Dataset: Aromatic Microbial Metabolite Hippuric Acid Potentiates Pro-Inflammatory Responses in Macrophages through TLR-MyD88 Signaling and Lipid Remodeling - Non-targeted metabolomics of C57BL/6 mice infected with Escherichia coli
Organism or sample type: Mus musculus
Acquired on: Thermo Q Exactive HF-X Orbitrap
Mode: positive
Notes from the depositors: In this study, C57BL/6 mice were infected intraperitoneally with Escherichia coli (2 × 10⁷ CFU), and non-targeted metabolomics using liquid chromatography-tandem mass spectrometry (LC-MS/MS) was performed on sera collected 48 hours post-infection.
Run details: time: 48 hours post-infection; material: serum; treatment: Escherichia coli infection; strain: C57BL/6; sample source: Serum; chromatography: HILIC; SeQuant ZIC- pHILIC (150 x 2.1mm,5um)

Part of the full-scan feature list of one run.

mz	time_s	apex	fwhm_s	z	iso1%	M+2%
373.2745	117	1.1e6	4	-	-	-
240.1428	117	8.4e5	8	-	-	-
356.2802	117	5.2e5	8	-	-	-
295.1962	117	4.8e5	16	-	-	-
422.3403	117	4.3e5	59	-	-	-
187.0970	117	4.1e5	8	-	-	-
213.1126	117	3.8e5	13	-	-	-
114.0917	118	6.5e6	48	-	-	-
190.1077	118	5.4e6	4	1	22	-
192.0694	118	4.4e6	3	-	-	-
316.2487	118	4.0e6	3	-	-	-
386.2908	118	3.5e6	4	-	-	-
124.0859	118	3.3e6	8	-	-	-
512.3360	118	2.9e6	6	-	-	-
208.1549	118	2.7e6	3	-	-	-
314.2332	118	2.4e6	3	-	-	-
89.0600	118	2.4e6	6	-	-	-
302.2154	118	2.3e6	3	-	-	-
482.1250	118	2.2e6	4	-	-	-
130.0867	118	2.2e6	6	-	-	-
388.3065	118	2.2e6	4	-	-	-
167.1072	118	1.9e6	6	-	-	-
133.0863	118	1.8e6	4	-	-	-
100.0760	118	1.7e6	9	-	-	-
144.0659	118	1.7e6	4	-	-	-
229.1552	118	1.6e6	3	-	-	-
224.0381	118	1.5e6	8	-	-	-
138.0917	118	1.5e6	4	-	-	-
143.0819	118	1.3e6	4	-	-	-
216.1237	118	1.2e6	6	-	-	-
160.0973	118	1.2e6	8	-	-	-
384.2750	118	1.2e6	4	-	-	-
412.3066	118	1.1e6	4	-	-	-
276.1447	118	1.1e6	7	-	-	-
185.0825	118	9.1e5	4	-	-	-
228.1236	118	7.1e5	10	-	-	-
83.0494	118	6.7e5	6	-	-	-
185.1178	118	6.6e5	13	-	-	-
202.1079	118	6.3e5	40	-	-	-
128.1073	118	4.6e5	9	-	-	-
95.0495	118	4.6e5	6	-	-	-
433.3321	118	4.1e5	7	-	-	-
404.2077	118	3.0e5	34	-	-	-
328.2359	118	2.9e5	44	-	-	-
308.1329	118	2.8e5	58	-	-	-
304.1760	118	2.8e5	10	-	-	-
158.0816	119	2.1e6	4	-	-	-
115.0869	119	1.8e6	4	-	-	-
172.0973	119	1.7e6	4	-	-	-
116.0710	119	8.8e5	12	-	-	-
257.1502	119	5.8e5	7	-	-	-
139.0506	119	4.3e5	9	-	-	-
198.1130	119	4.1e5	4	-	-	-
121.0652	119	3.3e5	22	-	-	-
224.1287	120	3.1e6	17	1	15	-
124.0973	120	9.3e5	7	-	-	-
326.3788	120	6.1e5	16	-	-	-
291.1961	120	6.0e5	20	-	-	-
147.0809	120	4.9e5	13	-	-	-
239.1067	120	4.7e5	9	-	-	-
213.0929	120	4.0e5	12	-	-	-
246.1343	120	3.9e5	13	-	-	-
362.2984	120	3.4e5	6	-	-	-
125.1078	120	3.2e5	15	-	-	-
102.0666	120	3.1e5	21	-	-	-
88.0760	122	3.7e6	133	-	-	-
234.0777	122	2.3e6	12	-	-	-
53.0231	122	1.3e6	16	-	-	-
53.0235	122	1.1e6	16	-	-	-
144.9826	122	1.1e6	17	-	-	-
213.0954	122	8.8e5	11	-	-	-
540.3293	122	4.7e5	16	-	-	-
176.9718	122	3.8e5	7	-	-	-
222.1130	122	3.6e5	15	-	-	-
148.0973	122	3.3e5	27	-	-	-
315.2047	122	3.2e5	9	-	-	-
244.1186	122	3.1e5	13	-	-	-
95.0607	122	3.1e5	29	-	-	-
112.0873	123	8.6e5	11	-	-	-
221.1179	123	3.8e5	45	-	-	-
101.0711	123	3.4e5	9	-	-	-
155.1296	123	2.8e5	12	-	-	-
122.0816	124	2.0e6	18	-	-	-
59.0607	124	1.8e6	118	-	-	-
61.0400	124	1.6e6	26	-	-	-
315.1591	124	8.5e5	10	-	-	-
212.0713	124	2.7e5	11	-	-	-
423.1839	125	3.8e5	9	-	-	-
212.0911	126	8.1e5	13	-	-	-
250.0517	126	2.8e5	13	-	-	-
327.0088	138	3.9e5	48	-	-	-
524.3952	141	3.3e5	10	-	-	-
363.2173	142	3.0e5	44	-	-	-
332.1863	143	2.9e5	35	-	-	-
496.3605	144	5.5e5	13	-	-	-
251.2012	144	2.8e5	28	-	-	-
554.3086	145	3.4e5	28	-	-	-
263.2376	145	3.0e5	48	-	-	-
496.3241	147	7.0e5	4	-	-	-
496.3614	150	6.0e5	13	-	-	-
276.1965	152	4.3e5	44	-	-	-
508.3773	152	3.9e5	39	-	-	-
173.1290	152	2.7e5	36	-	-	-
570.3576	153	3.2e5	27	-	-	-
236.1135	153	3.1e5	37	-	-	-
175.1487	153	2.8e5	28	-	-	-
322.2125	153	2.7e5	11	-	-	-
272.1862	154	5.8e6	24	1	16	-
159.0769	154	4.8e6	13	-	-	-
247.2103	154	8.3e5	29	-	-	-
350.2076	154	3.9e5	25	-	-	-
147.1173	154	2.7e5	22	-	-	-
104.1073	155	4.5e6	43	1	5	-
248.2227	155	1.4e6	20	-	-	-
441.3332	155	7.8e5	24	1	34	-
482.2948	155	3.0e5	39	-	-	-
460.2546	155	3.0e5	25	-	-	-
515.2896	155	2.9e5	27	-	-	-
333.2067	155	2.7e5	30	-	-	-
253.1805	156	3.1e5	29	-	-	-
246.2070	157	5.9e6	26	-	-	-
517.3319	157	6.6e5	35	-	-	-
441.7890	157	6.0e5	35	-	-	-
256.1662	157	4.7e5	139	-	-	-
147.0558	157	4.7e5	44	-	-	-
258.1707	157	3.1e5	24	-	-	-
400.2452	157	3.1e5	31	-	-	-
362.7597	157	2.9e5	39	-	-	-
732.5548	157	2.8e5	7	-	-	-
186.1494	157	2.8e5	36	-	-	-
429.1877	157	2.7e5	43	-	-	-
114.0917	159	4.7e6	13	-	-	-
482.2748	159	5.8e5	31	-	-	-
117.0914	159	4.8e5	161	-	-	-
267.1726	159	4.4e5	28	-	-	-
344.2286	159	4.1e5	29	-	-	-
195.0852	159	3.1e5	10	-	-	-
389.2546	159	2.9e5	22	-	-	-
278.6881	159	2.8e5	12	-	-	-
175.0872	160	5.5e5	11	-	-	-
173.1654	160	3.0e5	34	-	-	-
89.0600	161	1.1e6	149	-	-	-
520.3185	161	5.3e5	31	-	-	-
122.0968	161	4.8e5	19	-	-	-
483.3287	161	3.8e5	37	-	-	-
194.0819	162	2.3e6	13	-	-	-
172.1337	162	2.0e6	161	-	-	-
184.0739	162	1.8e6	30	-	-	-
149.1177	162	1.7e6	69	-	-	-
102.0916	162	1.5e6	15	-	-	-
256.1760	162	1.5e6	75	-	-	-
478.2940	162	1.4e6	27	1	27	-
166.1443	162	9.1e5	50	-	-	-
124.0850	162	9.1e5	29	-	-	-
192.0695	162	8.8e5	19	-	-	-
496.3193	162	8.3e5	25	-	-	-
193.1342	162	6.9e5	144	-	-	-
313.1764	162	6.1e5	138	-	-	-
368.2804	162	5.7e5	22	-	-	-
546.3463	162	5.3e5	17	-	-	-
337.2532	162	4.2e5	47	-	-	-
365.2079	162	3.4e5	132	-	-	-
59.2574	162	3.3e5	22	-	-	-
244.1866	162	3.1e5	12	-	-	-
494.3254	163	3.2e6	48	-	-	-
55.1484	163	2.8e6	27	-	-	-
83.0606	163	1.7e6	36	-	-	-
468.3098	163	1.1e6	19	-	-	-
55.2595	163	9.5e5	50	-	-	-
502.2940	163	9.5e5	24	1	32	-
496.3622	163	9.1e5	19	-	-	-
133.0863	163	6.9e5	151	-	-	-
55.2599	163	6.7e5	50	-	-	-
428.3743	163	6.5e5	16	-	-	-
124.0874	163	4.5e5	9	-	-	-
538.2823	163	4.5e5	78	-	-	-
498.2895	164	4.7e6	38	1	29	-
516.3004	164	3.9e6	36	1	32	-
522.3476	164	2.9e6	38	-	-	-
372.3117	164	2.6e6	24	-	-	-
185.0829	164	2.4e6	7	-	-	-
212.1498	164	2.4e6	35	-	-	-
239.1495	164	2.4e6	55	-	-	-
526.2940	164	2.0e6	36	1	34	-
370.2960	164	1.9e6	25	1	29	-
482.3253	164	1.4e6	34	-	-	-
482.3617	164	1.3e6	20	1	23	-
344.2803	164	1.3e6	11	-	-	-
416.3379	164	1.0e6	11	-	-	-
512.3362	164	9.2e5	7	-	-	-
499.3493	164	8.5e5	29	-	-	-
414.3224	164	8.5e5	9	-	-	-
342.2646	164	8.2e5	7	-	-	-
442.3537	164	6.9e5	15	-	-	-
224.0382	164	5.7e5	34	-	-	-
480.3095	164	4.2e5	35	-	-	-
425.3465	164	3.5e5	37	-	-	-
180.1600	164	3.3e5	83	-	-	-
121.0652	164	2.9e5	25	-	-	-
300.1994	165	5.9e6	6	1	18	-
150.0588	165	5.4e6	4	-	-	-
302.2155	165	5.3e6	4	-	-	-
124.0857	165	5.0e6	4	-	-	-
229.1553	165	4.9e6	7	-	-	-
50.5444	165	4.4e6	6	-	-	-
146.0816	165	3.9e6	4	-	-	-
50.5448	165	3.5e6	6	-	-	-
386.2909	165	3.3e6	4	-	-	-
314.2331	165	2.9e6	4	-	-	-
426.3222	165	2.9e6	4	-	-	-
86.0603	165	2.8e6	7	-	-	-
316.2489	165	2.7e6	6	-	-	-
539.0424	165	2.7e6	6	-	-	-
402.2131	165	2.5e6	4	-	-	-
355.2638	165	2.4e6	4	-	-	-
482.1247	165	2.4e6	7	1	20	-
167.1072	165	2.2e6	6	-	-	-
388.3064	165	2.0e6	4	-	-	-
124.0528	165	2.0e6	4	-	-	-
416.2513	165	2.0e6	3	-	-	-
341.2482	165	1.8e6	3	-	-	-
203.1785	165	1.8e6	6	-	-	-
148.0431	165	1.7e6	3	-	-	-
190.0504	165	1.7e6	6	-	-	-
412.3065	165	1.5e6	4	-	-	-
373.2745	165	1.5e6	4	-	-	-
196.0643	165	1.3e6	6	-	-	-
384.2751	165	1.2e6	4	-	-	-
531.3112	165	1.1e6	37	1	28	-
203.1283	165	1.1e6	3	-	-	-
80.0498	165	1.0e6	6	-	-	-
110.0506	165	1.0e6	4	-	-	-
178.0538	165	9.8e5	3	-	-	-
84.0811	165	9.4e5	8	-	-	-
496.2747	165	8.7e5	37	-	-	-
149.0966	165	8.1e5	7	-	-	-
485.3597	165	7.8e5	9	-	-	-
514.2847	165	7.8e5	35	-	-	-
161.0926	165	7.4e5	4	-	-	-
263.1397	165	7.3e5	8	-	-	-
544.0391	165	6.6e5	8	-	-	-
185.1179	165	6.6e5	6	-	-	-
85.0651	165	6.2e5	9	-	-	-
163.1486	165	5.9e5	6	-	-	-
128.1074	165	5.8e5	12	-	-	-
216.1237	165	5.7e5	20	-	-	-
86.0967	165	5.4e5	48	-	-	-
343.2962	165	5.3e5	13	-	-	-
312.2175	165	5.1e5	4	-	-	-
50.7956	165	4.9e5	4	-	-	-
328.2128	165	4.9e5	4	-	-	-
420.3199	165	4.0e5	48	-	-	-
156.1388	165	3.5e5	15	-	-	-
195.1022	165	3.4e5	20	-	-	-
94.0655	165	3.4e5	17	-	-	-
205.0866	165	3.0e5	69	-	-	-
462.1476	165	3.0e5	86	-	-	-
63.1478	165	2.7e5	50	-	-	-
215.1396	166	4.9e6	6	-	-	-
288.2175	166	4.7e6	4	-	-	-
188.0711	166	4.2e6	3	-	-	-
154.0696	166	3.9e6	8	1	14	-
136.0397	166	3.4e6	4	-	-	-
201.1029	166	3.4e6	3	-	-	-
152.0711	166	2.2e6	6	-	-	-
159.0921	166	2.2e6	3	-	-	-
130.0867	166	1.9e6	20	-	-	-
209.1178	166	1.8e6	4	-	-	-
148.0973	166	1.7e6	4	-	-	-
232.1185	166	1.5e6	7	-	-	-
168.0660	166	1.4e6	4	-	-	-
205.0977	166	1.3e6	3	-	-	-
130.0655	166	1.2e6	7	-	-	-
251.1283	166	1.1e6	7	-	-	-
316.1761	166	1.1e6	3	-	-	-
358.2594	166	1.1e6	4	-	-	-
139.0506	166	8.6e5	4	-	-	-
172.0973	166	8.3e5	56	-	-	-
130.0503	166	7.9e5	4	-	-	-
81.0702	166	6.6e5	18	-	-	-
189.1240	166	6.5e5	4	-	-	-
105.0703	166	6.4e5	34	-	-	-
180.1024	166	4.7e5	8	-	-	-
219.1346	166	4.3e5	4	-	-	-
135.1172	166	4.1e5	46	-	-	-
105.0339	166	3.8e5	54	-	-	-
219.1386	166	3.5e5	11	-	-	-
478.2634	166	3.4e5	17	-	-	-
243.1077	168	2.6e6	4	-	-	-
231.1345	168	2.0e6	4	-	-	-
204.1236	168	1.2e6	11	-	-	-
117.0550	168	1.0e6	4	-	-	-
168.0756	168	9.5e5	6	-	-	-
81.0338	168	7.6e5	6	-	-	-
687.8808	168	5.9e5	6	-	-	-
585.2721	168	5.6e5	8	-	-	-
330.2280	168	5.0e5	7	-	-	-
442.2908	168	3.7e5	36	-	-	-
159.0769	169	5.6e6	22	-	-	-
169.0612	169	3.9e6	4	-	-	-
177.0875	169	3.6e6	4	-	-	-
243.0982	169	3.4e6	6	-	-	-
530.2944	169	2.1e6	9	1	23	-
332.2437	169	9.6e5	7	-	-	-
271.0752	169	8.7e5	7	-	-	-
253.1189	169	4.6e5	6	-	-	-
545.0365	169	3.7e5	10	-	-	-
207.1750	169	3.6e5	16	-	-	-
116.0710	170	1.6e6	19	-	-	-
115.0506	170	8.9e5	6	-	-	-
279.1346	170	8.6e5	20	-	-	-
257.1502	170	3.6e5	118	-	-	-
248.1685	171	2.3e6	9	1	12	-
213.0946	171	2.8e5	21	-	-	-
269.1389	172	8.7e5	9	-	-	-
231.1420	172	6.8e5	10	-	-	-
738.4053	172	5.7e5	12	2	95	-
158.0817	172	5.4e5	20	-	-	-
153.1279	172	4.0e5	9	-	-	-
169.0613	173	4.8e6	7	1	7	-
106.0866	173	1.5e6	9	-	-	-
543.0388	173	7.8e5	12	-	-	-
109.0322	173	6.2e5	7	-	-	-
520.3638	173	4.3e5	28	-	-	-
524.3945	173	3.9e5	7	-	-	-
125.0714	173	3.6e5	20	-	-	-
548.3726	173	2.9e5	19	-	-	-
135.0809	173	2.8e5	16	-	-	-
134.0816	174	6.1e6	7	-	-	-
171.1133	174	4.8e6	4	-	-	-
496.3621	174	6.2e5	22	-	-	-
259.0932	174	5.2e5	4	-	-	-
88.0396	174	4.3e5	16	-	-	-
166.0868	174	3.1e5	27	-	-	-
114.0917	175	5.0e6	12	-	-	-
380.2569	175	3.7e6	18	-	-	-
277.1037	175	2.6e6	8	1	11	-
294.1302	175	6.4e5	7	-	-	-
233.0927	175	5.2e5	8	-	-	-
366.1684	175	5.1e5	10	-	-	-
250.0941	178	3.6e6	10	1	10	-
256.8511	178	4.2e5	11	-	-	-
349.2381	178	2.8e5	27	-	-	-
203.1842	179	5.3e6	13	-	-	-
206.0818	179	2.1e6	9	1	16	-
142.0867	179	1.2e6	6	-	-	-
264.2692	179	7.8e5	19	-	-	-
381.2602	179	6.5e5	19	-	-	-
520.3592	179	3.7e5	19	-	-	-
478.3294	179	3.4e5	17	-	-	-
378.2412	180	4.4e5	27	-	-	-
258.1707	180	3.6e5	21	-	-	-
160.0973	181	5.8e5	35	-	-	-
151.0620	181	4.0e5	9	-	-	-
480.3460	181	2.9e5	21	-	-	-
314.3424	182	5.4e6	27	-	-	-
217.1077	182	2.3e6	174	-	-	-
142.0868	182	1.7e6	8	-	-	-
524.3934	182	2.9e5	9	-	-	-
124.0873	182	2.8e5	56	-	-	-
217.1190	183	7.8e5	15	-	-	-
302.1242	184	7.5e5	12	-	-	-
325.3584	184	3.0e5	20	-	-	-
181.0266	185	4.7e6	28	-	-	-
400.2451	185	2.7e5	114	-	-	-
186.0862	187	5.2e6	11	-	-	-
315.3458	187	1.1e6	28	-	-	-
382.2724	187	8.5e5	35	-	-	-
132.0659	191	4.0e6	18	1	7	-
186.0862	192	5.8e6	17	-	-	-
304.2125	192	7.6e5	15	-	-	-
220.1119	192	4.6e5	4	-	-	-
164.0923	192	4.6e5	10	-	-	-
176.0381	193	3.7e5	18	-	-	-
246.1706	194	5.7e6	16	1	11	-
141.1139	194	4.5e6	24	-	-	-
190.1079	194	3.3e6	31	1	9	-
90.0553	194	1.3e6	28	-	-	-
326.3788	194	6.5e5	26	-	-	-
212.0897	194	6.1e5	21	-	-	-
146.9808	194	4.4e5	136	-	-	-
224.0923	196	1.3e6	16	-	-	-
314.1412	196	5.3e5	15	-	-	-
214.0998	196	4.3e5	111	-	-	-
220.1249	197	8.6e5	22	-	-	-
220.1236	197	6.4e5	18	-	-	-
136.0761	197	5.3e5	12	-	-	-
435.2155	197	2.9e5	17	-	-	-
184.0974	198	1.9e6	24	1	11	-
117.0550	198	1.0e6	13	-	-	-
81.0338	198	1.0e6	12	-	-	-
229.0825	198	6.3e5	12	-	-	-
99.0444	199	1.1e6	11	-	-	-
55.0292	199	8.8e5	25	-	-	-
53.0235	199	5.3e5	113	-	-	-
137.0462	199	4.2e5	17	-	-	-
195.1233	200	6.9e6	116	-	-	-
171.1133	200	6.1e6	29	-	-	-
114.0917	200	5.3e6	52	-	-	-
202.1080	200	4.4e6	22	-	-	-
